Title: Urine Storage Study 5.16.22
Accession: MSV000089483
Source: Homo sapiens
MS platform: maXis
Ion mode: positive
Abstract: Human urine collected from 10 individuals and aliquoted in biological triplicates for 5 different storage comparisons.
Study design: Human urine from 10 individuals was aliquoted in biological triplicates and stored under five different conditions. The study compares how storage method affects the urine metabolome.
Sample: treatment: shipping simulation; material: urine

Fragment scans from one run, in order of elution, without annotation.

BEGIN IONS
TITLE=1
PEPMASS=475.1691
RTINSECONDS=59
287.100 100
211.058 24
288.103 13
270.073 13
136.061 11
123.052 4
134.062 4
169.059 3
152.033 3
159.044 2
289.099 2
298.100 2
END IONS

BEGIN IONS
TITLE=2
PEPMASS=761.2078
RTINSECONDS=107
287.099 100
309.081 22
288.101 15
232.987 12
310.084 9
270.070 5
531.077 5
325.053 5
553.177 5
END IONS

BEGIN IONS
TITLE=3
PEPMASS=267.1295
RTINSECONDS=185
134.095 100
161.107 20
162.090 15
130.049 10
95.085 10
197.129 8
144.992 6
187.111 6
135.081 5
END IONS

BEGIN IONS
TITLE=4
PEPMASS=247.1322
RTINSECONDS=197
170.060 100
115.053 27
171.063 24
142.063 24
116.057 7
172.086 5
145.028 4
147.027 4
143.068 3
117.066 3
186.103 3
159.117 3
END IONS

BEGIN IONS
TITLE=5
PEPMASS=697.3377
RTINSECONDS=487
581.243 100
637.305 80
659.287 33
638.310 30
582.247 29
525.180 22
393.086 15
337.023 9
660.291 8
639.311 6
526.183 6
583.250 6
394.090 3
469.116 3
147.117 2
239.047 2
527.186 1
661.292 1
END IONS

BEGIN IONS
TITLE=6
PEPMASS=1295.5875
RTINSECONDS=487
659.288 100
660.291 34
637.306 18
638.309 17
661.294 8
639.311 6
581.245 4
582.249 3
677.297 2
1295.589 2
662.298 2
640.315 1
END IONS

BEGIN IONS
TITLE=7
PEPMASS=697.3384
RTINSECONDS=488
581.243 100
637.307 62
659.288 35
582.246 34
525.180 26
638.308 24
393.086 21
337.023 11
660.289 8
526.184 6
583.248 6
639.312 5
469.116 5
394.089 3
147.116 3
239.047 2
470.124 2
527.188 1
395.091 1
END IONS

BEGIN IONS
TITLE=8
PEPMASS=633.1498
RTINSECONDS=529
633.151 100
357.062 7
223.063 5
355.070 4
299.065 4
225.061 4
301.059 3
356.069 3
286.008 3
287.009 3
73.048 3
211.093 2
221.117 2
164.921 2
373.102 2
137.058 2
209.076 2
361.025 2
300.063 2
631.447 2
END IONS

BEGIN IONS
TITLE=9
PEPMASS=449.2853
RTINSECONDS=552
449.288 100
123.039 5
142.062 5
389.247 5
END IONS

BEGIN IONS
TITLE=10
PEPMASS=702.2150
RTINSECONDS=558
355.070 100
299.061 50
359.030 40
356.071 36
429.089 34
371.100 33
223.064 29
285.010 27
357.065 22
225.042 16
430.085 14
300.063 13
281.049 12
361.029 11
224.066 11
373.086 11
149.044 11
372.104 10
73.047 10
431.087 8
297.082 7
341.019 7
END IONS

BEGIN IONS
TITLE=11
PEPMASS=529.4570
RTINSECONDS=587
529.459 100
527.444 17
123.042 11
209.076 10
197.076 7
255.120 7
124.046 6
137.057 5
267.117 5
114.068 5
133.085 5
177.087 5
193.082 5
225.110 5
237.112 4
END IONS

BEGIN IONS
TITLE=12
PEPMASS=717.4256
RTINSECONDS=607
497.280 100
498.285 25
717.419 21
123.042 15
279.116 13
209.076 12
195.099 10
137.056 10
181.085 9
237.109 9
211.094 9
197.077 8
715.552 8
295.153 6
221.188 6
714.553 6
715.389 6
309.177 6
403.191 6
239.092 5
269.139 5
323.152 5
END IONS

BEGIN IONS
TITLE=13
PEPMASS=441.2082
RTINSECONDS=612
123.041 100
133.084 54
121.062 52
381.196 51
251.124 41
197.076 41
89.061 39
267.116 37
181.085 37
277.213 31
237.115 30
235.126 30
END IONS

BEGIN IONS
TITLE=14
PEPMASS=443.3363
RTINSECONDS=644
443.335 100
123.042 12
137.056 8
197.076 8
233.188 5
121.063 5
183.062 5
255.123 5
95.085 4
133.081 4
237.108 4
209.119 4
251.125 4
295.153 4
181.084 4
END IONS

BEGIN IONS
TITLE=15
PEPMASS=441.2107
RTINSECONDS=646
123.042 100
237.108 74
137.058 62
197.077 58
277.213 54
439.229 50
181.082 46
267.120 42
139.077 38
121.058 38
165.053 38
255.120 37
233.191 36
179.065 35
295.146 35
279.158 34
311.148 34
164.079 33
193.080 32
268.117 31
169.044 31
107.084 28
END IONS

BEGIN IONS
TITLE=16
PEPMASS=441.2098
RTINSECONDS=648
123.042 100
181.084 67
237.107 49
233.193 40
209.079 37
163.074 34
195.125 33
253.141 33
121.066 33
311.144 32
137.059 28
439.225 28
END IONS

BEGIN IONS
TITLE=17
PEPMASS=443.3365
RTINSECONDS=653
443.334 100
123.040 13
121.064 8
209.078 7
181.080 7
271.152 5
165.090 4
133.087 4
138.061 4
239.090 4
197.084 4
441.326 4
235.128 4
237.106 3
165.053 3
END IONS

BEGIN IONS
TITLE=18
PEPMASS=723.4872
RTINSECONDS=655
685.437 100
551.329 37
607.392 35
495.266 32
686.439 31
663.455 24
552.334 14
608.395 14
496.270 10
664.459 10
439.204 6
609.398 4
687.444 4
553.336 2
665.459 2
497.273 2
440.208 2
383.140 1
END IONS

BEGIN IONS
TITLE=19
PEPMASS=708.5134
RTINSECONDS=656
607.393 100
551.329 80
495.266 75
663.457 69
664.458 38
608.396 34
552.334 29
496.270 22
708.516 19
439.203 15
609.395 11
553.334 8
665.462 8
440.205 4
497.274 3
383.142 2
687.471 2
551.246 1
610.402 1
688.474 1
END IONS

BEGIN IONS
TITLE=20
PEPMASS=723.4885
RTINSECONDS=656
685.438 100
686.440 30
551.330 24
607.393 22
495.267 19
663.456 14
608.395 9
552.331 8
496.270 7
664.460 5
439.203 5
687.442 4
553.339 2
609.403 2
665.462 2
703.446 1
497.272 1
440.207 1
END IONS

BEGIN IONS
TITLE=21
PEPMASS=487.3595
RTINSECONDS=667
487.359 100
181.081 9
123.042 9
237.110 7
183.066 7
355.179 5
107.084 4
122.036 4
END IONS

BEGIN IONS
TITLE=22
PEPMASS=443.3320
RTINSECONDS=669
443.333 100
123.040 11
237.109 10
255.120 7
197.080 6
183.065 6
121.064 5
133.085 5
195.097 5
164.080 4
315.175 4
89.056 4
138.061 4
137.095 3
114.063 3
207.100 3
END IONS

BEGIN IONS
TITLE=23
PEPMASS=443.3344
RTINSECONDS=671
443.333 100
123.040 10
181.082 9
133.084 7
237.108 6
223.097 6
233.188 5
255.118 5
165.091 5
197.078 4
121.062 4
315.178 4
235.097 4
253.102 4
311.147 3
END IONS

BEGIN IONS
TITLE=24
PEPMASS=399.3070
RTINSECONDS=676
399.307 100
209.081 11
121.063 11
267.121 9
139.073 9
123.041 8
271.153 7
197.079 6
145.023 6
137.058 5
165.052 5
138.060 5
133.089 5
END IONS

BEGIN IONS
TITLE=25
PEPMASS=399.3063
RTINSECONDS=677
399.305 100
123.042 14
193.080 11
397.214 9
197.077 8
367.358 8
121.063 7
271.155 7
209.078 6
179.067 6
277.136 5
293.170 5
397.181 5
147.082 5
137.054 5
END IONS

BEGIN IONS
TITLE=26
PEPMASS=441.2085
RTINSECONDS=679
123.040 100
235.130 68
137.056 68
165.088 61
209.080 55
181.078 53
237.110 49
223.092 48
177.091 42
251.124 41
197.077 36
439.252 33
267.118 31
315.193 31
121.062 30
439.193 29
END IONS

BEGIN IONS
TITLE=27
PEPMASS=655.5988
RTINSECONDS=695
655.602 100
181.082 5
209.082 5
267.124 5
653.301 5
123.041 4
193.083 4
653.385 4
653.443 4
END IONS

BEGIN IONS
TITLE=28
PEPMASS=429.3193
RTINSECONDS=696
429.319 100
427.301 7
209.079 5
END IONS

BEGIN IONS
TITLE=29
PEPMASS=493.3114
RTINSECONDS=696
493.313 100
491.286 8
181.082 8
123.040 7
251.086 7
179.064 6
235.099 5
225.070 5
END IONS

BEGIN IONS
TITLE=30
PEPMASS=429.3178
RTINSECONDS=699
429.318 100
123.040 13
209.073 9
427.305 6
371.140 6
181.080 5
END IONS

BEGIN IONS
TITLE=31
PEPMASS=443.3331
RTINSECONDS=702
443.334 100
123.042 9
237.107 5
181.081 5
255.116 5
121.064 3
END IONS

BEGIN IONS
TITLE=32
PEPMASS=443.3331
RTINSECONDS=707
443.332 100
123.041 10
235.128 5
181.079 5
233.188 4
199.069 4
123.117 4
237.074 3
165.089 3
441.216 3
END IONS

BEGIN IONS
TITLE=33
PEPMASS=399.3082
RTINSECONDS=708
399.309 100
209.077 13
121.064 12
165.088 9
123.040 7
95.088 5
197.077 5
233.194 5
END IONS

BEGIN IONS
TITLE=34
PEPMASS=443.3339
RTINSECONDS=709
443.334 100
123.040 9
237.112 7
195.097 5
137.056 5
181.083 5
209.075 4
238.117 4
193.085 3
441.313 3
END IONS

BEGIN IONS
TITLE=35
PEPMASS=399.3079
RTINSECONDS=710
399.305 100
123.040 13
267.118 11
165.091 11
207.095 7
209.077 6
137.055 6
237.111 6
147.081 6
251.132 6
84.081 5
END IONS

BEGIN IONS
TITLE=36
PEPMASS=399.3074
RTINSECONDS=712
399.308 100
121.062 15
181.085 6
133.087 6
237.109 6
397.223 6
233.200 5
211.091 5
END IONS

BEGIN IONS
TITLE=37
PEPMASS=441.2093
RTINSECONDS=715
123.041 100
121.064 92
237.109 81
209.077 76
137.055 59
179.071 58
223.094 58
251.120 58
197.081 56
269.134 41
207.099 40
193.084 37
181.083 36
195.062 34
295.157 33
441.213 32
END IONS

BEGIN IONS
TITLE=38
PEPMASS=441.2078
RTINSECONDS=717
123.042 100
181.087 96
439.192 73
197.080 68
235.128 56
223.091 51
137.060 48
133.085 43
337.164 41
183.062 39
255.120 39
309.164 39
251.124 38
209.077 36
193.085 36
311.150 36
191.106 35
165.053 32
233.189 32
315.183 30
195.096 30
335.184 30
END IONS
